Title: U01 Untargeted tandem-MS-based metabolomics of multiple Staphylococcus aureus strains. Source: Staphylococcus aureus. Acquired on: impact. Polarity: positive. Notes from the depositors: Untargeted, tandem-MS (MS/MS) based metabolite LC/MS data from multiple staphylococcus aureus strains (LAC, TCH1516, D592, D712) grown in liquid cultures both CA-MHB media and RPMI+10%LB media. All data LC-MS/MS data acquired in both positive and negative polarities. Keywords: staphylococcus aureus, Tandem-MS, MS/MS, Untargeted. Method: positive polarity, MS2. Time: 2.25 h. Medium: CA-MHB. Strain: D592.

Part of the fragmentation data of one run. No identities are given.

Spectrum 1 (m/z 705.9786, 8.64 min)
705.9793 ... 336
685.9812 ... 151
645.0156 ... 185
644.0096 ... 999
622.0350 ... 120
602.9984 ... 55
602.0236 ... 287
568.2884 ... 50
429.9147 ... 55
367.7199 ... 53
360.8721 ... 47
327.9952 ... 43
289.9244 ... 47
143.0645 ... 45
123.0065 ... 51
88.0736 ... 56
84.0805 ... 84

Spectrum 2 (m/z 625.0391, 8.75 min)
623.0327 ... 319
622.0300 ... 999
558.0177 ... 49
541.0101 ... 38
540.0074 ... 135
477.9888 ... 46
475.9924 ... 36
455.9886 ... 34
415.9725 ... 30
413.9797 ... 23
393.9745 ... 42
331.9529 ... 22

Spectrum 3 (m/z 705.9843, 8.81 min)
705.9845 ... 272
685.9833 ... 155
646.0083 ... 53
645.0098 ... 125
644.0134 ... 999
622.0128 ... 99
602.0214 ... 205
596.0222 ... 54
586.0394 ... 51
582.0217 ... 80
578.7727 ... 73
540.0141 ... 78
453.9891 ... 48
418.8339 ... 50
384.0289 ... 59
297.8830 ... 64
156.9238 ... 52
84.0779 ... 95
82.9385 ... 63

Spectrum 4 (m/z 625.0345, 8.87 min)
623.0321 ... 300
622.0289 ... 999
558.0161 ... 43
541.0103 ... 28
540.0063 ... 142
477.9903 ... 56
475.9938 ... 33
455.9869 ... 25
413.9766 ... 21
393.9709 ... 23

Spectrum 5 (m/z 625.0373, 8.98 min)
623.0314 ... 290
622.0290 ... 999
558.0184 ... 43
541.0082 ... 26
540.0059 ... 116
477.9904 ... 52
475.9956 ... 31
455.9873 ... 26
415.9738 ... 22
393.9735 ... 31

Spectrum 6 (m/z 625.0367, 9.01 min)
623.0347 ... 310
622.0309 ... 999
558.0145 ... 41
541.0111 ... 26
540.0068 ... 133
477.9924 ... 55
475.9956 ... 35
455.9878 ... 26
415.9718 ... 20
413.9782 ... 29
393.9737 ... 34

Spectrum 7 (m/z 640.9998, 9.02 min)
640.9990 ... 179
637.9821 ... 99
619.9466 ... 115
603.0179 ... 131
602.0165 ... 999
601.0231 ... 99
582.0110 ... 202
562.0391 ... 166
354.9897 ... 99
347.8981 ... 99
342.8839 ... 103
335.1666 ... 107
298.9537 ... 99
274.9515 ... 102
246.8768 ... 138

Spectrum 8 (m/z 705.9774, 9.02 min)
705.9736 ... 429
686.0159 ... 61
685.9667 ... 80
644.9995 ... 188
644.0115 ... 999
625.3382 ... 66
623.0156 ... 74
622.0250 ... 119
602.0215 ... 81
592.7923 ... 54
537.8672 ... 63
518.4150 ... 54
313.8883 ... 93
